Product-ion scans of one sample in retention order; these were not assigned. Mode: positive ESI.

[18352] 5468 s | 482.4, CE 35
intense, >30%: 156.9 / 255.2 / 303.4 / 304.4 / 321.2 / 326.1 / 339.3 / 424.5
moderate, 10-30%: 163.1 / 261.4 / 297.3 / 311.2 / 312.2 / 322.4 / 325.2 / 340.3 / 354.3 / 423.4

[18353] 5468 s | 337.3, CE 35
intense, >30%: 243.3 / 261.3 / 263.2 / 319.3
moderate, 10-30%: 245.2 / 279.2
faint, <10%: 121.1 / 136.9 / 149.2 / 151.0 / 161.0 / 163.1 / 165.2 / 173.3 / 178.9 / 215.2 / 219.4 / 233.1

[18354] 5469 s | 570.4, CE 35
intense, >30%: 552.5 / 553.5
moderate, 10-30%: 184.1

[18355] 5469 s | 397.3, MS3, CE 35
intense, >30%: 295.2
moderate, 10-30%: 179.0
faint, <10%: 137.1 / 145.8 / 151.4 / 207.2 / 277.2 / 313.5

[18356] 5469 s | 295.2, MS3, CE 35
intense, >30%: 91.8 / 97.0 / 111.1 / 125.0 / 180.4
moderate, 10-30%: 98.8

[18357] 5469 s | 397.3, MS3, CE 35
intense, >30%: 123.0 / 295.1
moderate, 10-30%: 277.3 / 313.7
faint, <10%: 126.9 / 179.4 / 194.9 / 379.2 / 390.9

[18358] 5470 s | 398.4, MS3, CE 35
intense, >30%: 296.1
moderate, 10-30%: 156.8 / 278.1
faint, <10%: 124.9 / 179.9 / 314.3

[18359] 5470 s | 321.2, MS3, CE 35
intense, >30%: 176.3 / 303.6
moderate, 10-30%: 171.8 / 247.4
faint, <10%: 123.0

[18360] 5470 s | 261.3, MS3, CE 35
intense, >30%: 243.2
moderate, 10-30%: 162.9 / 233.4
faint, <10%: 85.2 / 108.7 / 121.3 / 131.1 / 133.0 / 159.1 / 161.2 / 175.2 / 187.2 / 189.1

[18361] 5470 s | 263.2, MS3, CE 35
intense, >30%: 245.3
faint, <10%: 95.2 / 109.0 / 123.0 / 137.2 / 149.2 / 151.3 / 161.1 / 163.2 / 165.1 / 177.4 / 179.5 / 189.1

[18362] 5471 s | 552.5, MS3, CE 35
intense, >30%: 493.4 / 494.3
faint, <10%: 199.4 / 241.3 / 341.4 / 426.1

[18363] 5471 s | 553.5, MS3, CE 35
intense, >30%: 493.6 / 494.5
faint, <10%: 410.4

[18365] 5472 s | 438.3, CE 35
intense, >30%: 420.3
moderate, 10-30%: 284.3
faint, <10%: 266.4 / 395.1

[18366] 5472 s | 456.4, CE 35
intense, >30%: 397.3
moderate, 10-30%: 295.1 / 398.4
faint, <10%: 277.1 / 296.2 / 313.2

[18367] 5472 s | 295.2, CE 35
intense, >30%: 277.2

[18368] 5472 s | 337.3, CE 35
intense, >30%: 243.3 / 261.3 / 263.2 / 319.3
moderate, 10-30%: 245.3 / 279.3
faint, <10%: 121.1 / 147.1 / 163.1 / 165.1 / 177.2 / 179.1 / 197.1 / 219.2 / 249.3

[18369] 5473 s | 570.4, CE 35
intense, >30%: 552.4 / 553.4
moderate, 10-30%: 184.0

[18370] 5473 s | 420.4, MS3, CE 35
intense, >30%: 266.3

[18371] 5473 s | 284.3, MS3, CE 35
intense, >30%: 266.3
moderate, 10-30%: 240.0 / 240.6
faint, <10%: 88.1 / 98.3 / 108.8

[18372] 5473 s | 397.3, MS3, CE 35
intense, >30%: 277.3 / 295.2
moderate, 10-30%: 169.2 / 211.1 / 235.1 / 294.3
faint, <10%: 150.9 / 181.0

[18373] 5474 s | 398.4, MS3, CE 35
intense, >30%: 126.4 / 296.3
moderate, 10-30%: 125.1

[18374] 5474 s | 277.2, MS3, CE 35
intense, >30%: 135.0 / 149.2 / 161.0 / 163.1 / 221.1 / 241.2 / 259.2
moderate, 10-30%: 121.1 / 131.0 / 171.1 / 175.2 / 177.3 / 193.0 / 199.1 / 207.1 / 231.1 / 235.3
faint, <10%: 107.1

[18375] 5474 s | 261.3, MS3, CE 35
intense, >30%: 243.2
moderate, 10-30%: 149.1 / 163.2
faint, <10%: 121.1 / 131.1 / 135.1 / 137.2 / 145.2 / 146.9 / 159.1 / 161.3 / 173.1 / 175.0 / 177.2 / 187.1 / 189.3 / 233.2

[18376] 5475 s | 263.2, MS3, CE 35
intense, >30%: 245.2
moderate, 10-30%: 135.3 / 149.1 / 163.3 / 165.2
faint, <10%: 91.0 / 93.1 / 109.1 / 137.2 / 147.2 / 160.9 / 167.1 / 179.3 / 189.2 / 203.1 / 217.3

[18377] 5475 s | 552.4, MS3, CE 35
intense, >30%: 493.3
moderate, 10-30%: 213.1 / 240.2 / 494.4
faint, <10%: 200.1 / 319.5 / 534.4

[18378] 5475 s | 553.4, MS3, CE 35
intense, >30%: 494.3
moderate, 10-30%: 435.4

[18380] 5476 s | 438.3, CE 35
intense, >30%: 284.4 / 420.3
faint, <10%: 266.4 / 395.2

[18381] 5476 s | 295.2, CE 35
intense, >30%: 277.2

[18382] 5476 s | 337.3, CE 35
intense, >30%: 243.2 / 261.2 / 263.3 / 319.4
moderate, 10-30%: 245.2 / 279.2
faint, <10%: 161.2 / 163.1 / 165.1 / 179.2 / 189.4 / 219.1 / 267.2 / 281.2

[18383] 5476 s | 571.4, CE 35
intense, >30%: 552.4 / 553.5
moderate, 10-30%: 184.1

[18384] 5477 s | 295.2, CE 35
intense, >30%: 279.2
faint, <10%: 197.1 / 237.1 / 239.1 / 261.3

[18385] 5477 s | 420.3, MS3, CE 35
intense, >30%: 266.4

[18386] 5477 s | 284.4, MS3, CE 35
intense, >30%: 266.3
moderate, 10-30%: 240.3
faint, <10%: 83.1 / 97.0 / 111.2 / 266.9

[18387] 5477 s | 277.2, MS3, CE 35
intense, >30%: 135.1 / 149.1 / 163.1 / 241.2 / 259.3
moderate, 10-30%: 121.0 / 161.0 / 167.0 / 175.1 / 177.1 / 181.2 / 195.1 / 207.0 / 217.1 / 221.3 / 231.1 / 235.3
faint, <10%: 199.2

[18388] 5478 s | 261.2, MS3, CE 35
intense, >30%: 243.2
faint, <10%: 106.9 / 120.9 / 125.1 / 130.9 / 137.0 / 145.3 / 149.0 / 153.1 / 159.0 / 161.1 / 163.2 / 173.1 / 177.1 / 187.2 / 189.3 / 215.0 / 233.3

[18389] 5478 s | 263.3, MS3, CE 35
intense, >30%: 245.3
moderate, 10-30%: 109.1 / 134.9 / 149.0 / 163.3
faint, <10%: 137.1 / 151.0 / 165.1 / 175.3 / 178.7 / 179.4 / 181.0 / 189.3

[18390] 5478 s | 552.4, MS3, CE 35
intense, >30%: 493.3
moderate, 10-30%: 494.3
faint, <10%: 159.0 / 172.9 / 181.1 / 197.4 / 213.0 / 452.7

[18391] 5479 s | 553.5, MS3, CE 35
intense, >30%: 493.8 / 494.6
moderate, 10-30%: 182.1 / 359.2
faint, <10%: 181.2 / 427.3 / 535.9

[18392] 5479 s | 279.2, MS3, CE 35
intense, >30%: 243.3 / 261.2
moderate, 10-30%: 221.2 / 223.2 / 237.2
faint, <10%: 108.9 / 111.1 / 137.0 / 147.1 / 151.1 / 155.0 / 159.2 / 165.0 / 172.8 / 177.1 / 183.1 / 191.1 / 209.1

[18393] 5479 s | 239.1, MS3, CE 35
intense, >30%: 94.4 / 104.9 / 148.9 / 203.0 / 209.2

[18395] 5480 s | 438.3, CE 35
intense, >30%: 284.4 / 420.4
faint, <10%: 266.2 / 394.7

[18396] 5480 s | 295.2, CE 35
intense, >30%: 277.2

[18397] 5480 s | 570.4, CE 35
intense, >30%: 552.5
moderate, 10-30%: 184.0

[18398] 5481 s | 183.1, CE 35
intense, >30%: 146.9 / 165.0
moderate, 10-30%: 129.0

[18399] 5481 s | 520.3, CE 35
intense, >30%: 502.4
moderate, 10-30%: 184.0
faint, <10%: 479.1

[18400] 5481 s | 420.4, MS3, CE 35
intense, >30%: 266.3

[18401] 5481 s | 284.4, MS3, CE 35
intense, >30%: 266.3
moderate, 10-30%: 240.3
faint, <10%: 82.6 / 87.9 / 96.7 / 98.0 / 111.0 / 238.4 / 280.4 / 284.5

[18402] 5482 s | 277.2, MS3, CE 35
intense, >30%: 135.1 / 149.1 / 163.1 / 207.0 / 221.2 / 241.2 / 259.3
moderate, 10-30%: 121.0 / 147.0 / 161.1 / 173.2 / 175.3 / 177.1 / 189.1 / 195.2 / 217.1 / 231.1 / 235.2

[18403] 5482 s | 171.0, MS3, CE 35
intense, >30%: 125.1
moderate, 10-30%: 135.0 / 153.5
faint, <10%: 117.1

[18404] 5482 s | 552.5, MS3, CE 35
intense, >30%: 493.3
moderate, 10-30%: 516.5
faint, <10%: 182.7 / 239.5 / 534.3

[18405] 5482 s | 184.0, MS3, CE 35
intense, >30%: 85.8 / 124.9
moderate, 10-30%: 59.9
faint, <10%: 86.6

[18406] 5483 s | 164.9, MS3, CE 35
intense, >30%: 147.0
moderate, 10-30%: 129.0
faint, <10%: 99.0

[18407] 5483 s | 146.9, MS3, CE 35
intense, >30%: 68.9 / 129.0
moderate, 10-30%: 85.0 / 111.1
faint, <10%: 99.1

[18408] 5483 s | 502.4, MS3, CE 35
intense, >30%: 443.4
faint, <10%: 245.3 / 289.3 / 307.5

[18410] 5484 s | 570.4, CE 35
intense, >30%: 552.4
faint, <10%: 184.0

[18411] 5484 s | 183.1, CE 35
intense, >30%: 146.8 / 164.9
moderate, 10-30%: 129.0

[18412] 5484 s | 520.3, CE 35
intense, >30%: 502.4
moderate, 10-30%: 184.0

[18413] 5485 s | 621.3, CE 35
intense, >30%: 269.2 / 361.4 / 565.3 / 602.9 / 603.6
moderate, 10-30%: 203.2 / 261.0 / 287.3 / 343.0 / 365.0 / 577.7 / 585.8
faint, <10%: 279.2 / 328.8 / 445.2 / 521.0 / 523.2 / 594.2

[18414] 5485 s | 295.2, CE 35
intense, >30%: 278.3
faint, <10%: 277.0

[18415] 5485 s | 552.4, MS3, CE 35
intense, >30%: 493.3
faint, <10%: 163.2 / 173.1 / 187.2 / 533.6

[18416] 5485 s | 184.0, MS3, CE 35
intense, >30%: 86.0 / 125.0 / 165.8

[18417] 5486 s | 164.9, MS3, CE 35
intense, >30%: 146.8
moderate, 10-30%: 128.9
faint, <10%: 89.1

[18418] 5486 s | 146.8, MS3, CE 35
intense, >30%: 68.9 / 128.9
moderate, 10-30%: 60.7 / 116.8
faint, <10%: 111.0 / 146.9

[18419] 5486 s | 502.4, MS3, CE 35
intense, >30%: 443.4
faint, <10%: 263.1 / 472.7 / 484.5

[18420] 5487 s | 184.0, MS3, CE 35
intense, >30%: 71.1 / 85.9

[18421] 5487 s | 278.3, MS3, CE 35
intense, >30%: 150.1 / 222.2 / 242.1 / 260.2
moderate, 10-30%: 120.9 / 122.1 / 134.9 / 136.1 / 149.1 / 162.2 / 163.1 / 164.1 / 186.1 / 207.2 / 208.3 / 214.2 / 232.1 / 236.2

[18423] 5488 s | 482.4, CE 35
intense, >30%: 144.1 / 241.1 / 255.1 / 269.1 / 283.2 / 297.3 / 303.4 / 311.3 / 321.4 / 339.3 / 353.3 / 423.3
moderate, 10-30%: 163.1 / 177.2 / 195.3 / 213.1 / 325.1 / 367.3

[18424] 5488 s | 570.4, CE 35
intense, >30%: 552.5
faint, <10%: 184.0

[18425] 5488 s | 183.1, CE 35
intense, >30%: 146.9 / 165.0
moderate, 10-30%: 128.9

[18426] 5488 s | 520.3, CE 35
intense, >30%: 502.5
moderate, 10-30%: 184.1

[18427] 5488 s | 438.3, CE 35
intense, >30%: 421.3 / 422.3
moderate, 10-30%: 397.3
faint, <10%: 285.5 / 353.5 / 396.6 / 425.5

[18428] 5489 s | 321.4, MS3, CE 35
intense, >30%: 134.8 / 303.3
moderate, 10-30%: 109.1 / 195.0

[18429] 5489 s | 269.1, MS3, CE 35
intense, >30%: 163.2 / 167.2 / 207.6

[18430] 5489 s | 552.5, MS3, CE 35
intense, >30%: 493.3
moderate, 10-30%: 259.8
faint, <10%: 166.2 / 180.8 / 518.0

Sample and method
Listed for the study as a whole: food metagenome, blank sample
Acquired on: LTQ-FT (Thermo Fisher Scientific)
This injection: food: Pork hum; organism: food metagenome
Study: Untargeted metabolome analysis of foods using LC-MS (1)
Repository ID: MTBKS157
